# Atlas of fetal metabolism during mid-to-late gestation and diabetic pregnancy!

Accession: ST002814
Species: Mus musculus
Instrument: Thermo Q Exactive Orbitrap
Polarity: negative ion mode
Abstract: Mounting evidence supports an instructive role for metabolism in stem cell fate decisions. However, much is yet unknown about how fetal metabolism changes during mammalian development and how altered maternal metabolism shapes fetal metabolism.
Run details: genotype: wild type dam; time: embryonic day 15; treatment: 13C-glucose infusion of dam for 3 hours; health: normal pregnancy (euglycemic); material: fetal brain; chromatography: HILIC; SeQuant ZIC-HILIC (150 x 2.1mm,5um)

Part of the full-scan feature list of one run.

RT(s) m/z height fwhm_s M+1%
1257 352.8931 1.7e4 146 -
1257 300.9156 1.4e4 146 -
1260 184.9519 2.0e4 104 -
1260 224.9144 1.7e4 166 -
1264 276.9004 2.0e4 166 -
1267 354.8772 6.4e4 169 -
1267 200.9560 5.8e4 160 -
1267 294.9104 4.3e4 156 -
1271 182.9551 7.6e4 132 -
1271 182.9417 1.8e4 73 -
1274 182.8979 7.6e4 24 -
1274 234.9437 3.2e4 159 -
1274 158.9424 2.2e4 153 -
1274 184.9513 2.2e4 107 -
1274 266.9283 2.1e4 156 -
1278 182.9351 8.6e4 24 -
1278 336.8667 2.9e4 186 -
1278 276.9249 1.8e4 146 -
1278 296.8814 1.6e4 194 -
1281 182.9972 2.4e4 31 -
1281 133.0167 1.6e4 212 -
1281 328.8866 1.4e4 146 -
1281 256.9150 1.3e4 149 -
1285 118.9500 1.5e4 173 -
1295 184.9887 2.6e4 45 -
1295 160.9633 2.1e4 167 -
1295 234.9315 1.8e4 169 -
1298 182.9369 8.4e4 45 -
1298 255.9176 1.9e4 166 -
1298 312.9095 1.5e4 162 -
1302 194.9510 1.2e5 163 -
1302 194.9631 1.6e4 156 -
1302 198.9482 1.6e4 166 -
1305 182.8985 6.2e4 17 -
1305 192.9744 1.5e4 153 -
1305 288.8856 1.2e4 156 -
1315 183.0275 7.2e4 62 -
1315 154.9582 6.0e4 177 -
1315 168.9596 3.7e4 156 -
1315 232.9484 2.1e4 156 -
1315 410.8340 1.3e4 163 -
1319 182.8962 6.1e4 20 -
1319 212.9492 1.7e4 152 -
1319 315.8841 1.6e4 176 -
1319 182.9987 1.4e4 52 -
1319 288.0692 1.3e4 180 -
1322 376.8590 3.3e4 173 -
1326 372.8750 1.9e4 156 -
1326 78.9575 1.7e4 245 -
1326 388.8521 1.5e4 177 -
1329 176.9345 4.8e4 166 -
1329 176.9405 2.3e4 166 -
1329 292.9152 2.0e4 149 -
1333 251.9461 2.5e4 176 -
1333 252.9428 2.5e4 160 -
1336 154.9707 3.6e4 156 -
1336 182.9808 2.6e4 45 -
1340 182.9890 7.2e4 28 -
1340 183.0300 6.4e4 76 -
1340 182.9384 4.6e4 21 -
1340 329.9232 2.9e4 179 -
1340 184.8951 1.7e4 31 -
1340 184.9358 1.4e4 41 -
1340 173.9687 1.3e4 183 -
1343 152.9820 2.3e4 156 -
1343 182.9431 1.4e4 24 -
1350 134.9595 5.0e4 191 -
1350 114.9500 4.3e4 198 -
1350 148.9603 2.9e4 132 -
1350 256.8897 1.9e4 125 -
1354 90.9698 2.1e5 201 -
1354 268.0702 2.4e4 152 -
1354 306.8961 2.1e4 156 -
1357 140.9640 1.1e5 160 15
1357 74.9923 6.4e4 208 -
1357 121.0391 2.3e4 263 -
1357 158.9745 2.3e4 156 -
1357 214.9326 2.0e4 132 -
1357 132.9827 1.6e4 138 -
1357 190.9175 1.6e4 125 -
1361 156.9416 1.9e5 163 -
1361 222.9138 1.3e5 152 -
1361 184.9664 1.2e5 190 -
1361 180.9567 9.8e4 159 -
1361 166.9559 7.5e4 180 -
1361 109.0391 6.5e4 104 -
1361 246.9288 5.8e4 159 -
1361 83.0235 4.6e4 86 -
1361 125.0340 4.0e4 65 -
1361 136.0500 4.0e4 49 -
1361 262.9067 3.0e4 145 -
1361 122.0344 2.9e4 28 -
1361 134.0343 2.6e4 31 -
1361 148.0500 2.6e4 48 -
1361 328.8773 2.6e4 170 -
1361 188.9532 2.2e4 125 -
1361 113.0340 2.2e4 114 -
1361 107.0235 2.2e4 49 -
1361 166.0603 2.2e4 62 -
1361 163.0610 1.9e4 48 -
